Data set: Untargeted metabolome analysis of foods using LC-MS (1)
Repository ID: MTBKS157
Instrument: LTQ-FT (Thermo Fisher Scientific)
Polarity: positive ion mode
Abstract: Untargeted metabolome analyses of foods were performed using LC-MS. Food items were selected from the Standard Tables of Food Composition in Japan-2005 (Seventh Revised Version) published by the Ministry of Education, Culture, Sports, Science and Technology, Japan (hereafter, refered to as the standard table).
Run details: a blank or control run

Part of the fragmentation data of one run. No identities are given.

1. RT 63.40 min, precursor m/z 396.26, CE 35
strong (>30%): 378.34 324.50 278.04 123.03
medium (5-30%): 379.45 371.80 252.08

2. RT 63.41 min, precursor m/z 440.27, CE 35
strong (>30%): 422.59 421.36 412.26 409.44 377.35 366.22 362.29 281.52 190.04 154.57

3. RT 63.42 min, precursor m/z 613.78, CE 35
strong (>30%): 595.80 566.99 486.78 415.39 342.01 339.41
medium (5-30%): 596.66 568.56 281.33

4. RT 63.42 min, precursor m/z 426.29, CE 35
strong (>30%): 409.14 408.10 398.35 394.06 267.50
medium (5-30%): 384.91 380.92 246.78 237.31 138.80

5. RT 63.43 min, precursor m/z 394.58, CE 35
strong (>30%): 377.32 376.30 364.08 349.08 346.45 297.34 169.19 167.93 155.02
medium (5-30%): 277.65

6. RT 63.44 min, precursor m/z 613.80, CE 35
strong (>30%): 595.54 533.82 488.80

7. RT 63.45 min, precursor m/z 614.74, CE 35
strong (>30%): 568.53 400.39 283.13
medium (5-30%): 579.20 578.31 489.48

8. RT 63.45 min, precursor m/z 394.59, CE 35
strong (>30%): 377.36 376.39
medium (5-30%): 375.08 341.38 336.60 335.48 331.71 167.84 122.84
weak (<5%): 349.42

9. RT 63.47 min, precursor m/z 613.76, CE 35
strong (>30%): 595.87 479.52 437.56 168.75

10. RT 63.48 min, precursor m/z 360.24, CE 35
strong (>30%): 342.26 325.14
medium (5-30%): 311.36 307.03 221.01 177.26 132.96
weak (<5%): 116.82

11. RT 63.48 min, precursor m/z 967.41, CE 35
strong (>30%): 908.41 832.82 761.68

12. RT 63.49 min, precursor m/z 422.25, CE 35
strong (>30%): 412.84 401.43 387.29 377.19 374.20 329.16 299.37 249.00 242.97 207.27

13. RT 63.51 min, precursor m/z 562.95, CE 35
strong (>30%): 509.44 413.17
medium (5-30%): 443.53

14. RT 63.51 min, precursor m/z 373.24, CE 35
strong (>30%): 355.34 310.12
medium (5-30%): 339.37

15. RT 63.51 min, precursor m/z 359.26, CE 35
strong (>30%): 341.27
medium (5-30%): 359.12 342.69 328.09 314.20 271.39 265.28 231.19 200.05
weak (<5%): 339.95

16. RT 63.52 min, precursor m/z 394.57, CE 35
strong (>30%): 377.36 376.18 359.13 341.59
medium (5-30%): 365.40 349.60 348.31 306.29 305.06 199.19

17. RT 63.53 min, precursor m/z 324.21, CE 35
strong (>30%): 268.14

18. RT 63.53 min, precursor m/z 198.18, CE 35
strong (>30%): 180.09 156.26 121.07 107.04 100.01 96.95 83.03
medium (5-30%): 163.13 95.03 85.94

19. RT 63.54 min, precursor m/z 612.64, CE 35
strong (>30%): 593.76 564.98 542.54 468.18 337.67
medium (5-30%): 595.02 340.80

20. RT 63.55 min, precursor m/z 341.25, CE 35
strong (>30%): 323.34
medium (5-30%): 305.37 247.24
weak (<5%): 300.15 217.26

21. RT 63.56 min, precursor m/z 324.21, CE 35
strong (>30%): 268.24

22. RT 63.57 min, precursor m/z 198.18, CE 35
strong (>30%): 180.10 128.16 124.95 121.16 111.01 106.97 100.04 96.87 83.01 80.93

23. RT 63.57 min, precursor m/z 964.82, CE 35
strong (>30%): 904.16 864.09 843.47 529.77
medium (5-30%): 886.43

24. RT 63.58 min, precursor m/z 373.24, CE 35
strong (>30%): 355.31 279.37
medium (5-30%): 356.34 341.20 337.11 327.34 304.16 281.52 278.31 269.22

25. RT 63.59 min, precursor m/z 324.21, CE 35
strong (>30%): 268.23

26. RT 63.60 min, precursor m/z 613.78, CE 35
strong (>30%): 595.55 553.42 551.16 536.88
medium (5-30%): 473.41 383.10

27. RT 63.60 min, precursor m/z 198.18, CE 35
strong (>30%): 127.98 121.12
medium (5-30%): 177.49 125.00 123.06 107.00 97.10 95.15 82.80 66.84

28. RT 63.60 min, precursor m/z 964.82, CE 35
strong (>30%): 964.67

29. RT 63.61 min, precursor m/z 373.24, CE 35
strong (>30%): 355.17 311.18
medium (5-30%): 281.17 279.16 254.27 232.79 183.12 170.62 132.97 106.92

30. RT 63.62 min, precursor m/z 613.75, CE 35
strong (>30%): 613.96 596.32 576.96 472.95 357.24
medium (5-30%): 595.10 501.41 381.77 347.07 303.27

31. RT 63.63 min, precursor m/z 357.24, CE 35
strong (>30%): 341.25
medium (5-30%): 247.22
weak (<5%): 328.06 265.60 215.14 172.93

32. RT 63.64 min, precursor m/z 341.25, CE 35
strong (>30%): 323.32
medium (5-30%): 305.61 247.44 245.18 235.11 210.16
weak (<5%): 324.71 295.21 283.15

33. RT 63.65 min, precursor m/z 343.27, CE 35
strong (>30%): 325.22

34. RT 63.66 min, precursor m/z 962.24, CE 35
strong (>30%): 943.89

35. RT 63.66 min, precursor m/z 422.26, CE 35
strong (>30%): 405.29 403.45 386.91 366.69 358.75 283.33 253.04 235.28
medium (5-30%): 391.09 285.40

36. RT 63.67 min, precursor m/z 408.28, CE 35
strong (>30%): 391.25 376.97
medium (5-30%): 389.91 366.76 360.04 356.90 241.26 217.95 166.94 157.04

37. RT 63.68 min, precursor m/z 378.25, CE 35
strong (>30%): 361.04 360.26 343.04 337.02 195.53
medium (5-30%): 341.94 316.81 289.09 219.03 148.96

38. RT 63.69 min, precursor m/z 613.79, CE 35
strong (>30%): 604.71
medium (5-30%): 363.37 187.96

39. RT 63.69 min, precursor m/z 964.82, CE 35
strong (>30%): 946.57

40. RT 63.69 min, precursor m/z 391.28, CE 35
strong (>30%): 374.16 356.62 349.56 287.31 279.87 149.71 148.87
medium (5-30%): 308.24 265.93 132.88

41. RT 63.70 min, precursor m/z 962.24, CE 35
strong (>30%): 938.01 647.02 552.28

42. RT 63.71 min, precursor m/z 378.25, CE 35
strong (>30%): 361.16 343.10 324.97 318.32 160.98 156.97
medium (5-30%): 360.02 289.19 183.07 154.91

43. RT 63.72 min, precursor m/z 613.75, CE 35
strong (>30%): 574.93 539.34 327.00
medium (5-30%): 594.96 553.40 513.40 410.11 295.14 293.45 241.27

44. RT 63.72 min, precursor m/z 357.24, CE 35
strong (>30%): 339.32
medium (5-30%): 321.40
weak (<5%): 245.26

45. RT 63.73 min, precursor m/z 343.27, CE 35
strong (>30%): 325.22
medium (5-30%): 307.29

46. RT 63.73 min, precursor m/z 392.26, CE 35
strong (>30%): 375.23 343.06 278.89 150.09 149.00
medium (5-30%): 357.29 320.02 280.26 195.07 167.68

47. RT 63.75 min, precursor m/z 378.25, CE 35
strong (>30%): 360.56 342.49
medium (5-30%): 363.24 332.97 329.36 288.76 251.43 211.03 167.14 140.99

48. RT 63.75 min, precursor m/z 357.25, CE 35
strong (>30%): 339.28
medium (5-30%): 321.35

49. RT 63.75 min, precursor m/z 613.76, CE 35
strong (>30%): 526.74 455.03 391.33 369.36 360.88 280.45
medium (5-30%): 595.79 571.67 409.52 265.29

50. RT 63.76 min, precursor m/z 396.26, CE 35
strong (>30%): 378.33
medium (5-30%): 379.57 347.54 264.18 220.16
weak (<5%): 351.38 322.99

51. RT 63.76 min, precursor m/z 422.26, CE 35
strong (>30%): 404.11 387.37 381.03 355.04 265.36 255.23
medium (5-30%): 294.96 283.28 279.08 271.09

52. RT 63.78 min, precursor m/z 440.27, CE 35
strong (>30%): 423.15 422.18 408.94 408.10 391.18 385.02 341.10 255.53
medium (5-30%): 382.45 327.43

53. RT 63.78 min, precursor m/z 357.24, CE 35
strong (>30%): 339.18

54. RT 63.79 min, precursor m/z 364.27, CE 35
strong (>30%): 347.23 346.10 333.01 293.05 274.21 214.08 196.22 135.16 131.07 124.87

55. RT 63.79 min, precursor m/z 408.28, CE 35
strong (>30%): 391.24 390.50
medium (5-30%): 376.84 367.19 359.14 349.96 336.98 323.32 287.10 225.17

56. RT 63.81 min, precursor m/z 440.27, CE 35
strong (>30%): 425.19 422.25 172.76
medium (5-30%): 430.48 422.86 363.55 354.31 301.19 235.14 158.85

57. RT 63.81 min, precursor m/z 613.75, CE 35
strong (>30%): 600.90 596.31 555.40 411.33 397.43
medium (5-30%): 595.00 570.88 427.27 381.09 279.26

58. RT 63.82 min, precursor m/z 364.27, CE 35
strong (>30%): 328.93 313.27 299.14 257.23 240.80 233.08 154.94 140.96 122.95 107.27

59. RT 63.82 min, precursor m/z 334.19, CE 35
strong (>30%): 316.78 298.65 292.74 229.07 203.04 198.77 170.69 114.90 112.75 101.07

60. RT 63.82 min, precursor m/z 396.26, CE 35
strong (>30%): 378.35
medium (5-30%): 379.34 368.00 351.97 351.27 347.24 306.10 285.82 260.90 213.19

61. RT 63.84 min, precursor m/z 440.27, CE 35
strong (>30%): 423.18 422.12 177.08
medium (5-30%): 421.41 419.49 413.56 354.41 237.00 214.99 183.86

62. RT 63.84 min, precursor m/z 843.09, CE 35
strong (>30%): 807.14

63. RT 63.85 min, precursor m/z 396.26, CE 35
strong (>30%): 379.39 378.16 362.48 282.41 275.37 157.12
medium (5-30%): 361.05 310.42 251.21 149.08

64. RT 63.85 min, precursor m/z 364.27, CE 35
strong (>30%): 347.05 346.26 223.37 164.85
medium (5-30%): 318.66 253.28 242.48 146.91 135.24 123.11

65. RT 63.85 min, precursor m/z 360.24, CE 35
strong (>30%): 342.34 324.66 314.03 307.08 275.46 272.64 174.93 155.04
medium (5-30%): 229.69 182.66

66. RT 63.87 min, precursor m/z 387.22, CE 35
strong (>30%): 369.32 245.03
medium (5-30%): 366.03 353.03 351.18 341.13 227.30 196.88 161.42 157.07

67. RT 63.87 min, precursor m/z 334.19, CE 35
strong (>30%): 316.70 298.29 262.97 170.94 167.06 112.83
medium (5-30%): 317.32 315.87 206.99 123.21

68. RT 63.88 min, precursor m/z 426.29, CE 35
strong (>30%): 409.13 408.02
medium (5-30%): 373.17 233.43 204.88 200.51 171.19 161.07 135.03

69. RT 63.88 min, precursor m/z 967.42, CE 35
strong (>30%): 571.39

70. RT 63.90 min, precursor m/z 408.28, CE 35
strong (>30%): 391.39 390.03 373.16 337.22
medium (5-30%): 382.69 377.34 362.35 236.70 211.08 139.20

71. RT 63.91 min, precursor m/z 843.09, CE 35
strong (>30%): 671.32

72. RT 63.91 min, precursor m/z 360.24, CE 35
strong (>30%): 343.10 342.13 325.04
medium (5-30%): 324.24 311.12 293.20 289.17 271.34 235.30 195.23

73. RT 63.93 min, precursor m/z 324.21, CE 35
strong (>30%): 268.21

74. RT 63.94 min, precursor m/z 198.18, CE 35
strong (>30%): 181.06 177.35 121.00 111.14 109.03 106.99 97.02 93.05 86.04 82.97

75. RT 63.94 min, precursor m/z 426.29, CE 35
strong (>30%): 409.31 407.61 391.12 385.27 333.28 241.15 236.97 231.27 210.88 155.07

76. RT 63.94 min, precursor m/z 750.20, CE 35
strong (>30%): 738.27 719.92 340.32 332.93
medium (5-30%): 271.41

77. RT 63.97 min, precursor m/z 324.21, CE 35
strong (>30%): 268.22

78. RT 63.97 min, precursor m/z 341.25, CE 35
strong (>30%): 323.25
medium (5-30%): 231.18 186.88
weak (<5%): 283.32 172.75 119.87

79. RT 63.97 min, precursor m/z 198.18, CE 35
strong (>30%): 156.91 135.09 128.18 125.11 120.96 110.93 106.98 97.15 95.05 68.95

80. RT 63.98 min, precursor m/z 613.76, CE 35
strong (>30%): 596.41 595.20 585.20 576.85 572.00 529.94 520.63 429.21 361.07 304.15

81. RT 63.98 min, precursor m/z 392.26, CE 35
strong (>30%): 357.44 356.79 343.18 299.07 280.32 221.02 166.94 149.89 147.12
medium (5-30%): 152.94

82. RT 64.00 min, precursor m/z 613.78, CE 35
strong (>30%): 604.82 569.00 567.80 557.36 485.18 473.17 441.48
medium (5-30%): 596.04 595.06 295.51

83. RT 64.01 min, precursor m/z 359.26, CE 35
strong (>30%): 341.27
medium (5-30%): 323.42 310.18 309.14 306.36 292.84 258.98 250.98 247.28 177.24

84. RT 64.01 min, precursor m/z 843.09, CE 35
strong (>30%): 825.43 807.42

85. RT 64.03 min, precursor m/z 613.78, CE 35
strong (>30%): 595.31 580.65 511.45 489.18 361.01
medium (5-30%): 526.23 385.22 343.30 338.37

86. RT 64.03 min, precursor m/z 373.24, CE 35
strong (>30%): 355.08
medium (5-30%): 342.23 329.09 326.65 319.24 309.05 259.10 240.80
weak (<5%): 337.17 255.25

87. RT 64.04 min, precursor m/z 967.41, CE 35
strong (>30%): 906.94 729.53 461.22

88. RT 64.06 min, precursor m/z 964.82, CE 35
strong (>30%): 909.48 590.68

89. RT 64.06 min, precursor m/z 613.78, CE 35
strong (>30%): 596.37 568.83 567.34
medium (5-30%): 558.17 510.67 483.29 480.80 367.49 297.36 293.63

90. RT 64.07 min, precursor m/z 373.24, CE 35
strong (>30%): 355.32 354.63 345.49 279.12
medium (5-30%): 370.84 337.16 327.00 317.44 286.07 284.90

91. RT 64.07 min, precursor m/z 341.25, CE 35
strong (>30%): 323.33
medium (5-30%): 307.28 183.05
weak (<5%): 205.00

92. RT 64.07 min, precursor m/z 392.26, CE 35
strong (>30%): 375.03 374.30 343.04 341.10 280.07 167.11 150.09 148.96 145.00 133.09

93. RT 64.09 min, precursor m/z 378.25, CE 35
strong (>30%): 361.23 360.15
medium (5-30%): 343.31 337.09 321.90 246.16 243.06 216.81 175.04 144.91

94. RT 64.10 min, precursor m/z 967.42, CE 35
strong (>30%): 564.16

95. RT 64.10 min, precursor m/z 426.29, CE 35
strong (>30%): 408.53 396.04 391.23 389.88 351.55 201.14

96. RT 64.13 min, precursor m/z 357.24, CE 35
strong (>30%): 339.18
medium (5-30%): 321.38
weak (<5%): 339.78 273.10

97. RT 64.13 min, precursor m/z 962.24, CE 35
strong (>30%): 962.30 944.25

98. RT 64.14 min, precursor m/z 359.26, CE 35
strong (>30%): 341.24 309.88
medium (5-30%): 323.54 313.93 312.67 281.96 279.27 278.16 251.42 169.08

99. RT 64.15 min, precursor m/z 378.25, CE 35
strong (>30%): 361.31 360.30 155.03 152.98
medium (5-30%): 357.30 342.82 176.79 133.18 122.85 108.91

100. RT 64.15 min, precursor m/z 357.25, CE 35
strong (>30%): 339.22
medium (5-30%): 325.85 321.09
weak (<5%): 245.27

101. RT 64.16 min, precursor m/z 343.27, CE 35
strong (>30%): 325.25
medium (5-30%): 326.12 217.01
weak (<5%): 296.01

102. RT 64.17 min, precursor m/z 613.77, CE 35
strong (>30%): 596.24 487.00 469.42 438.54 422.91
medium (5-30%): 572.06 529.26 441.44 415.02 287.31

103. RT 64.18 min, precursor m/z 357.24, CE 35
strong (>30%): 339.17
medium (5-30%): 321.08 315.73 162.48
weak (<5%): 347.93 294.73

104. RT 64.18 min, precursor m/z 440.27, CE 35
strong (>30%): 405.17 387.08 322.26 213.04
medium (5-30%): 423.21 406.33 197.26 168.52

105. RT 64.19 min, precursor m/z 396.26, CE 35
strong (>30%): 378.24 365.09 349.92 324.15 271.12 195.27 177.10 165.18
medium (5-30%): 365.98 137.99

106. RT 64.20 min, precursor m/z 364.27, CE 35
strong (>30%): 346.78 329.02 303.93 277.16 251.33 224.93 210.18 136.89
medium (5-30%): 333.39 295.43

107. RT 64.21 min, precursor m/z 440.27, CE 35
strong (>30%): 423.74 421.79 409.93 404.98 352.12 345.03 193.03 187.06 147.11 133.17

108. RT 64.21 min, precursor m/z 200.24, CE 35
strong (>30%): 158.91 70.98
medium (5-30%): 182.11 164.03 102.03 92.97 84.82

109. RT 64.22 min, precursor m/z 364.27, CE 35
strong (>30%): 347.23 346.48 320.20 313.39 307.11 240.99 211.05
medium (5-30%): 328.01 322.88 316.89

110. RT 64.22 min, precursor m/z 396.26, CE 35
strong (>30%): 379.34 378.34 355.75
medium (5-30%): 332.53 294.99 287.19 270.24 259.33 225.04 183.03

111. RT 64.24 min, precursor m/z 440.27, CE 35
strong (>30%): 422.26 382.37 367.99 328.37 281.79 281.03 179.30
medium (5-30%): 369.51 209.07 182.92

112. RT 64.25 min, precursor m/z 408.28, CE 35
strong (>30%): 405.88 399.71 391.37 390.39 369.35
medium (5-30%): 385.56 377.10 372.89 337.14 247.27

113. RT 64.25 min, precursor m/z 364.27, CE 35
strong (>30%): 347.03 346.10 328.94 153.28
medium (5-30%): 323.28 319.86 277.34 244.20 235.10 219.50

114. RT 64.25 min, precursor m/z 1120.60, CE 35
strong (>30%): 1112.78

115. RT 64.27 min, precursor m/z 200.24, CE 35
strong (>30%): 158.91 84.85 70.95
medium (5-30%): 200.19 182.17 176.82 172.04 163.88 144.88 83.16

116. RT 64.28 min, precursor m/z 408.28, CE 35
strong (>30%): 391.32 390.17 367.19 357.17 210.57 146.96
medium (5-30%): 327.03 302.02 257.48 181.24

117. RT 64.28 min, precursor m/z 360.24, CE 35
strong (>30%): 343.19 342.46 341.64 325.00 289.24
medium (5-30%): 319.42 307.16 292.97 275.28 154.93

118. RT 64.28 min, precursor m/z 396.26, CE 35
strong (>30%): 378.18 153.17
medium (5-30%): 379.22 351.03 298.28 267.01 256.00 138.06 137.23 134.99
